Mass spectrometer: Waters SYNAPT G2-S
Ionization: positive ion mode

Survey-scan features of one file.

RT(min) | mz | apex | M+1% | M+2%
5.21 | 181.133 | 4.2e2 | - | -
5.21 | 171.149 | 3.8e2 | - | -
5.23 | 539.019 | 1.3e3 | - | -
5.23 | 789.046 | 1.1e3 | 24 | 37
5.23 | 188.091 | 8.2e2 | - | -
5.23 | 163.969 | 7.3e2 | - | -
5.23 | 283.138 | 6.9e2 | - | -
5.23 | 268.164 | 6.0e2 | - | -
5.23 | 833.246 | 5.6e2 | - | -
5.23 | 124.087 | 5.3e2 | - | -
5.23 | 219.134 | 4.4e2 | - | -
5.23 | 243.113 | 3.8e2 | - | -
5.23 | 129.138 | 3.6e2 | - | -
5.23 | 762.210 | 3.3e2 | - | -
5.24 | 501.064 | 1.6e3 | - | -
5.24 | 251.036 | 1.6e3 | - | -
5.24 | 398.030 | 1.6e3 | - | -
5.24 | 523.045 | 1.2e3 | - | -
5.24 | 626.077 | 1.1e3 | - | -
5.24 | 163.977 | 1.0e3 | - | -
5.24 | 811.027 | 9.0e2 | - | -
5.24 | 152.070 | 6.7e2 | - | -
5.24 | 751.091 | 6.2e2 | - | -
5.24 | 127.022 | 5.9e2 | - | -
5.24 | 293.185 | 4.4e2 | - | -
5.24 | 288.990 | 4.1e2 | - | -
5.24 | 813.024 | 4.0e2 | - | -
5.24 | 208.168 | 4.0e2 | - | -
5.24 | 761.209 | 3.9e2 | - | -
5.26 | 148.004 | 1.6e3 | - | -
5.26 | 273.017 | 1.2e3 | - | -
5.26 | 795.054 | 1.1e3 | - | -
5.26 | 143.081 | 6.9e2 | - | -
5.26 | 833.006 | 5.6e2 | - | -
5.26 | 804.446 | 5.0e2 | - | -
5.26 | 440.180 | 3.9e2 | - | -
5.28 | 178.094 | 1.2e3 | - | -
5.28 | 196.105 | 1.1e3 | - | -
5.28 | 203.052 | 1.0e3 | - | -
5.28 | 263.072 | 6.1e2 | - | -
5.28 | 251.136 | 4.3e2 | - | -
5.30 | 321.114 | 1.5e3 | - | -
5.30 | 603.958 | 1.4e3 | - | -
5.30 | 344.983 | 1.4e3 | - | -
5.30 | 349.965 | 1.2e3 | - | -
5.30 | 357.951 | 1.0e3 | - | -
5.30 | 340.101 | 1.0e3 | - | -
5.30 | 262.981 | 9.1e2 | - | -
5.30 | 439.955 | 7.3e2 | - | -
5.30 | 246.094 | 7.1e2 | - | -
5.30 | 164.069 | 5.9e2 | - | -
5.31 | 612.980 | 1.5e3 | - | -
5.31 | 736.963 | 1.3e3 | - | -
5.31 | 226.044 | 1.2e3 | - | -
5.31 | 801.964 | 1.2e3 | - | -
5.31 | 654.959 | 1.1e3 | - | -
5.31 | 703.972 | 1.0e3 | - | -
5.31 | 608.986 | 9.4e2 | - | -
5.31 | 554.969 | 9.2e2 | - | -
5.31 | 621.971 | 8.4e2 | - | -
5.31 | 771.960 | 6.4e2 | - | -
5.31 | 490.961 | 5.9e2 | - | -
5.31 | 548.069 | 5.3e2 | - | -
5.31 | 186.052 | 5.1e2 | - | -
5.31 | 719.978 | 4.6e2 | - | -
5.31 | 802.468 | 4.0e2 | - | -
5.31 | 590.987 | 3.7e2 | - | -
5.31 | 508.989 | 3.5e2 | - | -
5.31 | 754.993 | 3.4e2 | - | -
5.33 | 628.467 | 1.3e3 | - | -
5.33 | 669.468 | 1.2e3 | - | -
5.33 | 751.469 | 9.9e2 | 51 | -
5.33 | 846.489 | 8.2e2 | - | -
5.33 | 682.485 | 8.1e2 | - | -
5.33 | 600.483 | 8.0e2 | - | -
5.33 | 723.483 | 7.8e2 | - | -
5.33 | 805.489 | 7.7e2 | - | -
5.33 | 253.984 | 7.7e2 | - | -
5.33 | 781.482 | 6.9e2 | - | -
5.33 | 833.475 | 6.9e2 | - | -
5.33 | 792.473 | 6.7e2 | - | -
5.33 | 768.963 | 5.9e2 | - | -
5.33 | 417.990 | 5.6e2 | - | -
5.33 | 820.968 | 4.8e2 | - | -
5.33 | 710.973 | 4.6e2 | - | -
5.33 | 521.955 | 4.2e2 | - | -
5.33 | 362.081 | 3.8e2 | - | -
5.35 | 752.507 | 1.2e3 | - | -
5.35 | 761.511 | 1.2e3 | - | -
5.35 | 720.012 | 1.2e3 | - | -
5.35 | 828.999 | 1.2e3 | - | -
5.35 | 794.009 | 9.9e2 | - | -
5.35 | 649.055 | 9.1e2 | - | -
5.35 | 746.998 | 8.6e2 | - | -
5.35 | 660.963 | 7.4e2 | 59 | -
5.35 | 664.995 | 7.0e2 | - | -
5.35 | 764.487 | 6.8e2 | - | -
5.35 | 582.988 | 5.3e2 | - | -
5.35 | 652.054 | 4.8e2 | - | -
5.36 | 818.966 | 1.5e3 | - | -
